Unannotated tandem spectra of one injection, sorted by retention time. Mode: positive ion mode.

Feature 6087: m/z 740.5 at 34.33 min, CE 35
599.5 (100)

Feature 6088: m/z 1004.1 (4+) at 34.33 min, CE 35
679.5 (60),
705.5 (26),
829.5 (43),
830.2 (23),
986.6 (34),
989.4 (100),
1056.5 (12),
1133.2 (15)

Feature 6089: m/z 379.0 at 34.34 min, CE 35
310.0 (38),
311.0 (100)

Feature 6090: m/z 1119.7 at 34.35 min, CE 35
341.2 (16),
485.0 (18),
617.5 (22),
667.1 (18),
794.4 (20),
795.2 (6),
809.7 (40),
841.1 (52),
861.5 (26),
877.5 (20),
903.2 (38),
956.6 (39),
972.4 (32),
1073.1 (13),
1089.1 (100),
1101.2 (23)

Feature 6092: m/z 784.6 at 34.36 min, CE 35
319.5 (7),
332.5 (5),
351.0 (9),
387.4 (27),
437.2 (13),
445.6 (22),
453.1 (32),
454.2 (22),
502.1 (6),
504.3 (100),
520.5 (91),
522.1 (81),
570.4 (62),
609.3 (4),
610.1 (37),
622.5 (17),
643.6 (12),
730.7 (27),
738.1 (18),
770.5 (69)

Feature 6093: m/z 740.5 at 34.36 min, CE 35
599.5 (100)

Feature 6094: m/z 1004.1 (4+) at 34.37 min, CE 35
900.6 (100),
929.6 (53),
1850.5 (44)

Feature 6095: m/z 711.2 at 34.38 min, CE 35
260.1 (6),
344.1 (15),
353.1 (10),
359.1 (100)

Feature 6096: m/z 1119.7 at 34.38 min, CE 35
481.1 (25),
632.5 (9),
696.5 (10),
774.4 (23),
792.7 (38),
794.4 (97),
810.6 (100),
812.4 (47),
827.3 (16),
843.5 (19),
1083.3 (42),
1101.5 (30)

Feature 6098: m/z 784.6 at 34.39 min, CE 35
334.2 (9),
387.1 (9),
439.3 (8),
464.7 (9),
502.3 (68),
504.4 (100),
520.5 (15),
522.4 (58),
575.1 (9),
577.8 (4),
601.4 (17),
622.3 (14),
643.4 (10),
766.0 (16)

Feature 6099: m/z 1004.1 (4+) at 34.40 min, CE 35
679.3 (20),
786.6 (100),
841.2 (70),
936.7 (16),
958.4 (42),
1080.4 (23),
1936.0 (9)

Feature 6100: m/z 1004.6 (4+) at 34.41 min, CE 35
516.3 (17),
559.7 (44),
608.0 (39),
645.5 (11),
695.0 (18),
748.8 (57),
757.1 (18),
766.0 (31),
842.3 (72),
856.2 (18),
880.9 (8),
908.1 (20),
958.1 (48),
958.8 (49),
984.6 (88),
986.5 (67),
1048.0 (38),
1064.6 (31),
1101.1 (62),
1128.4 (34),
1129.8 (100),
1142.2 (51),
1142.9 (56),
1233.1 (28),
1243.0 (22),
1404.7 (68),
1428.2 (62),
1529.8 (19)

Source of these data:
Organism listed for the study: Spinacia oleracea
Acquired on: LTQ-FT (Thermo Fisher Scientific)
Sample: tissue: leaf; organism: Spinacia oleracea; cultivar: Kurohaminstarland
Dataset: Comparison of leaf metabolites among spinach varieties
